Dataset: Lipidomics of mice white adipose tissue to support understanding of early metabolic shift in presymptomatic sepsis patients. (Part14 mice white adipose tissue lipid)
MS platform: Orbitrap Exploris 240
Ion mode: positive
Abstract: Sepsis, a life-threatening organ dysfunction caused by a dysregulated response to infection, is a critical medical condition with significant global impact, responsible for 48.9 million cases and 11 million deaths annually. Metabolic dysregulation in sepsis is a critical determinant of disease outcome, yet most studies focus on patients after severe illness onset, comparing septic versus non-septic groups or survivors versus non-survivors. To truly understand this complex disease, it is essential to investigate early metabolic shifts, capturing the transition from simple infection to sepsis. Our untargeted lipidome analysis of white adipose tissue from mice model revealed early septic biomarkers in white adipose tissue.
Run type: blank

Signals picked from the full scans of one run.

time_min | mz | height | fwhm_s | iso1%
14.00 | 1112.340 | 6.5e4 | 3 | 93
14.03 | 537.535 | 2.2e5 | 55 | -
14.03 | 731.536 | 8.5e4 | 13 | -
14.03 | 711.522 | 6.6e4 | 13 | -
14.03 | 736.474 | 6.5e4 | 7 | -
14.03 | 837.291 | 6.2e4 | 7 | -
14.03 | 371.979 | 5.4e4 | 18 | -
14.03 | 993.747 | 5.0e4 | 7 | -
14.03 | 480.425 | 4.8e4 | 19 | -
14.03 | 777.475 | 4.8e4 | 9 | -
14.04 | 768.671 | 8.7e4 | 3 | -
14.04 | 898.667 | 5.2e4 | 3 | -
14.04 | 281.905 | 5.2e4 | 16 | -
14.05 | 868.645 | 1.1e5 | 37 | -
14.05 | 1012.288 | 1.1e5 | 3 | -
14.05 | 726.625 | 7.8e4 | 52 | 62
14.05 | 718.532 | 7.5e4 | 5 | -
14.05 | 1400.998 | 7.0e4 | 34 | -
14.05 | 573.359 | 6.5e4 | 27 | -
14.05 | 585.444 | 5.7e4 | 7 | -
14.05 | 683.491 | 5.6e4 | 5 | -
14.05 | 703.545 | 5.5e4 | 7 | -
14.06 | 615.580 | 1.5e5 | 7 | 42
14.06 | 626.236 | 1.1e5 | 53 | -
14.06 | 1011.290 | 9.9e4 | 3 | -
14.06 | 894.999 | 6.4e4 | 4 | -
14.07 | 550.629 | 9.7e4 | 48 | 44
14.07 | 510.400 | 7.2e4 | 36 | -
14.07 | 701.860 | 6.7e4 | 9 | -
14.07 | 717.523 | 5.4e4 | 6 | -
14.08 | 1399.993 | 1.3e5 | 24 | -
14.08 | 789.576 | 1.0e5 | 13 | -
14.08 | 584.438 | 6.1e4 | 71 | -
14.08 | 588.553 | 5.4e4 | 37 | -
14.09 | 721.506 | 2.1e5 | 24 | -
14.09 | 549.416 | 1.1e5 | 5 | -
14.09 | 666.001 | 7.2e4 | 34 | -
14.09 | 757.555 | 6.5e4 | 11 | -
14.09 | 895.334 | 5.6e4 | 8 | -
14.09 | 1035.681 | 5.0e4 | 20 | -
14.10 | 793.579 | 1.3e5 | 5 | -
14.10 | 927.188 | 7.6e4 | 20 | -
14.10 | 760.058 | 6.8e4 | 8 | -
14.10 | 869.649 | 5.4e4 | 7 | -
14.10 | 579.361 | 5.2e4 | 10 | -
14.11 | 652.672 | 8.4e4 | 13 | -
14.11 | 310.009 | 6.5e4 | 25 | -
14.11 | 833.607 | 5.6e4 | 13 | -
14.11 | 629.196 | 4.9e4 | 24 | -
14.12 | 985.232 | 7.6e4 | 16 | -
14.12 | 653.408 | 6.6e4 | 51 | -
14.12 | 817.276 | 6.4e4 | 34 | -
14.12 | 327.008 | 6.1e4 | 58 | -
14.12 | 551.346 | 5.0e4 | 10 | -
14.12 | 487.393 | 4.8e4 | 34 | -
14.14 | 702.413 | 2.1e5 | 52 | -
14.14 | 687.202 | 6.1e4 | 19 | -
14.14 | 541.450 | 5.8e4 | 5 | -
14.14 | 607.959 | 5.6e4 | 5 | -
14.14 | 769.676 | 5.3e4 | 4 | -
14.14 | 873.637 | 5.1e4 | 3 | -
14.14 | 499.816 | 4.9e4 | 14 | -
14.14 | 243.942 | 4.7e4 | 11 | -
14.14 | 732.448 | 4.7e4 | 5 | -
14.15 | 227.175 | 1.1e5 | 170 | -
14.15 | 745.595 | 8.5e4 | 11 | 57
14.15 | 746.044 | 7.4e4 | 9 | -
14.15 | 226.891 | 5.1e4 | 37 | -
14.16 | 753.562 | 1.1e5 | 9 | -
14.16 | 817.942 | 8.0e4 | 28 | -
14.16 | 681.845 | 6.7e4 | 19 | -
14.16 | 791.586 | 6.4e4 | 8 | -
14.16 | 413.266 | 5.7e4 | 42 | -
14.16 | 801.588 | 5.4e4 | 5 | -
14.17 | 1398.989 | 1.3e5 | 23 | -
14.17 | 559.517 | 9.2e4 | 45 | -
14.17 | 762.562 | 8.0e4 | 13 | -
14.17 | 615.455 | 7.5e4 | 42 | -
14.17 | 425.365 | 6.8e4 | 47 | -
14.17 | 847.618 | 6.5e4 | 19 | -
14.17 | 837.292 | 5.9e4 | 22 | -
14.17 | 591.496 | 5.8e4 | 28 | -
14.17 | 624.138 | 5.7e4 | 6 | -
14.17 | 628.464 | 5.0e4 | 35 | -
14.17 | 251.185 | 4.7e4 | 16 | -
14.18 | 888.303 | 1.8e5 | 3 | 86
14.18 | 745.549 | 1.2e5 | 14 | -
14.18 | 746.561 | 8.1e4 | 15 | -
14.18 | 1014.251 | 7.9e4 | 49 | -
14.18 | 734.528 | 6.2e4 | 54 | -
14.18 | 849.628 | 6.1e4 | 9 | -
14.18 | 652.412 | 5.8e4 | 47 | -
14.18 | 1356.330 | 5.8e4 | 5 | -
14.18 | 626.660 | 5.3e4 | 22 | -
14.18 | 927.685 | 5.1e4 | 9 | -
14.18 | 486.867 | 5.0e4 | 16 | -
14.18 | 1130.335 | 4.9e4 | 5 | -
14.19 | 740.640 | 1.3e5 | 23 | 62
14.19 | 730.534 | 9.5e4 | 15 | -
14.19 | 720.537 | 9.3e4 | 11 | -
14.19 | 772.569 | 8.1e4 | 9 | -
14.19 | 1007.726 | 7.9e4 | 9 | -
14.19 | 779.587 | 7.4e4 | 30 | -
14.19 | 792.572 | 6.9e4 | 12 | -
14.19 | 436.262 | 6.0e4 | 11 | -
14.19 | 834.614 | 5.8e4 | 9 | -
14.19 | 601.472 | 5.8e4 | 16 | -
14.19 | 985.728 | 5.6e4 | 24 | -
14.20 | 538.539 | 8.7e4 | 45 | -
14.20 | 733.547 | 8.5e4 | 55 | -
14.20 | 654.333 | 7.5e4 | 55 | -
14.20 | 639.398 | 6.0e4 | 9 | -
14.20 | 808.593 | 5.6e4 | 13 | -
14.20 | 355.070 | 5.1e4 | 5 | -
14.20 | 446.121 | 5.1e4 | 41 | -
14.20 | 371.979 | 5.0e4 | 16 | -
14.21 | 796.703 | 8.8e4 | 12 | -
14.21 | 628.195 | 8.3e4 | 87 | -
14.21 | 508.545 | 7.8e4 | 4 | -
14.21 | 782.580 | 7.7e4 | 11 | -
14.21 | 617.385 | 6.0e4 | 18 | -
14.21 | 701.861 | 5.7e4 | 5 | -
14.21 | 373.099 | 5.0e4 | 24 | -
14.21 | 833.509 | 4.8e4 | 8 | -
14.22 | 1350.426 | 1.4e5 | 3 | 109
14.22 | 749.548 | 7.1e4 | 17 | -
14.22 | 788.578 | 6.2e4 | 19 | -
14.22 | 820.601 | 5.9e4 | 5 | 81
14.22 | 757.638 | 5.1e4 | 31 | -
14.22 | 953.582 | 4.8e4 | 40 | -
14.23 | 261.131 | 5.8e4 | 65 | -
14.23 | 661.495 | 5.4e4 | 17 | -
14.25 | 687.509 | 6.0e4 | 15 | -
14.25 | 604.456 | 5.4e4 | 11 | -
14.26 | 1131.295 | 1.2e5 | 4 | 89
14.26 | 818.593 | 7.7e4 | 8 | -
14.26 | 818.276 | 6.0e4 | 21 | -
14.26 | 672.491 | 4.7e4 | 17 | -
14.27 | 835.619 | 6.1e4 | 21 | -
14.28 | 770.650 | 6.1e4 | 19 | -
14.29 | 635.501 | 9.0e4 | 5 | -
14.29 | 614.572 | 8.9e4 | 7 | -
14.29 | 579.535 | 7.1e4 | 5 | -
14.29 | 579.362 | 5.6e4 | 32 | -
14.29 | 914.347 | 4.7e4 | 5 | -
14.30 | 1006.864 | 7.6e4 | 13 | 84
14.30 | 834.614 | 5.4e4 | 7 | -
14.30 | 972.725 | 4.9e4 | 14 | -
14.30 | 745.456 | 4.7e4 | 19 | -
14.31 | 1115.355 | 2.3e5 | 3 | 93
14.31 | 1114.355 | 2.0e5 | 3 | -
14.31 | 803.590 | 6.3e4 | 32 | -
14.32 | 813.596 | 5.1e4 | 14 | -
14.33 | 955.759 | 7.4e4 | 15 | 73
14.33 | 631.894 | 4.7e4 | 5 | -
14.34 | 1132.294 | 1.2e5 | 4 | -
14.34 | 1130.292 | 1.0e5 | 5 | -
14.34 | 1188.368 | 6.8e4 | 11 | -
14.34 | 251.185 | 5.3e4 | 35 | -
14.34 | 1072.296 | 4.8e4 | 14 | -
14.36 | 559.554 | 8.0e4 | 3 | -
14.37 | 758.384 | 1.9e5 | 4 | 45
14.37 | 753.062 | 9.2e4 | 80 | -
14.37 | 785.669 | 7.6e4 | 11 | -
14.37 | 818.593 | 6.9e4 | 5 | -
14.37 | 753.429 | 6.0e4 | 3 | -
14.37 | 894.661 | 5.9e4 | 12 | -
14.37 | 840.728 | 5.5e4 | 7 | -
14.37 | 848.627 | 5.0e4 | 14 | -
14.39 | 789.577 | 6.2e4 | 12 | -
14.40 | 784.666 | 1.4e5 | 9 | -
14.40 | 797.582 | 5.4e4 | 6 | -
14.40 | 772.568 | 5.2e4 | 5 | -
14.40 | 821.603 | 4.8e4 | 11 | -
14.41 | 712.645 | 1.5e5 | 14 | -
14.41 | 677.513 | 9.1e4 | 6 | -
14.41 | 402.358 | 4.8e4 | 13 | -
14.41 | 898.667 | 4.7e4 | 13 | -
14.42 | 927.686 | 5.7e4 | 9 | -
14.42 | 685.618 | 4.7e4 | 11 | -
14.43 | 661.538 | 1.6e5 | 9 | 49
14.43 | 698.630 | 7.3e4 | 19 | -
14.43 | 762.561 | 6.5e4 | 5 | -
14.43 | 832.607 | 6.2e4 | 13 | -
14.44 | 624.138 | 5.4e4 | 18 | -
14.44 | 636.676 | 5.1e4 | 10 | -
14.44 | 812.595 | 5.1e4 | 5 | -
14.45 | 1424.447 | 8.5e4 | 3 | -
14.45 | 684.651 | 4.9e4 | 4 | -
14.47 | 1425.446 | 1.3e5 | 3 | 108
14.47 | 551.345 | 5.4e4 | 8 | -
14.47 | 1042.772 | 5.1e4 | 5 | 92
14.48 | 761.222 | 5.5e4 | 21 | -
14.48 | 812.697 | 5.0e4 | 23 | -
14.51 | 830.609 | 7.0e4 | 7 | -
14.53 | 735.535 | 4.9e4 | 5 | -
14.53 | 864.633 | 4.9e4 | 5 | -
14.54 | 543.842 | 8.3e4 | 63 | -
14.54 | 1204.313 | 7.7e4 | 5 | 116
14.54 | 772.566 | 5.6e4 | 6 | -
